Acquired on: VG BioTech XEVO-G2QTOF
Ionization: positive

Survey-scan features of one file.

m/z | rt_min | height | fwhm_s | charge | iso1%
453.100 | 6.26 | 1.7e2 | 311 | - | -
305.609 | 6.26 | 1.7e2 | 280 | - | -
338.351 | 6.26 | 1.6e2 | 311 | - | -
1164.432 | 6.78 | 5.5e2 | 249 | 1 | 91
376.209 | 6.78 | 2.8e2 | 342 | - | -
230.081 | 6.78 | 2.3e2 | 187 | - | -
381.164 | 6.78 | 2.1e2 | 249 | - | -
1135.513 | 6.78 | 1.8e2 | 311 | - | -
481.102 | 6.78 | 1.7e2 | 218 | - | -
262.079 | 7.29 | 3.2e2 | 373 | - | -
199.986 | 7.29 | 2.1e2 | 436 | - | -
113.016 | 7.29 | 2.0e2 | 249 | - | -
110.524 | 7.29 | 1.8e2 | 249 | - | -
556.168 | 7.29 | 1.5e2 | 249 | - | -
1151.510 | 7.29 | 7.6e1 | 218 | - | -
1169.449 | 7.81 | 2.6e2 | 249 | - | -
226.061 | 8.33 | 3.7e2 | 218 | - | -
178.105 | 8.33 | 3.4e2 | 747 | - | -
602.252 | 8.33 | 3.1e2 | 342 | - | -
338.338 | 8.33 | 2.3e2 | 218 | - | -
112.519 | 8.33 | 2.3e2 | 280 | - | -
283.105 | 8.33 | 1.6e2 | 187 | - | -
455.095 | 8.33 | 1.5e2 | 156 | - | -
126.972 | 8.33 | 1.4e2 | 156 | - | -
512.272 | 8.33 | 1.3e2 | 249 | - | -
602.261 | 8.85 | 6.2e2 | 218 | - | -
612.199 | 8.85 | 5.0e2 | 498 | 1 | 35
91.506 | 8.85 | 2.6e2 | 249 | - | -
541.280 | 8.85 | 2.0e2 | 280 | - | -
206.097 | 8.85 | 1.8e2 | 249 | - | -
279.122 | 9.37 | 6.2e2 | 373 | - | -
1114.529 | 9.37 | 5.0e2 | 373 | - | -
261.581 | 9.37 | 3.7e2 | 249 | - | -
281.177 | 9.37 | 2.4e2 | 249 | - | -
1168.495 | 9.37 | 1.9e2 | 249 | - | -
147.045 | 9.37 | 1.3e2 | 373 | - | -
234.125 | 9.37 | 1.1e2 | 342 | - | -
111.021 | 9.89 | 3.6e3 | 373 | - | -
112.018 | 9.89 | 1.5e3 | 249 | - | -
555.269 | 9.89 | 1.6e2 | 404 | - | -
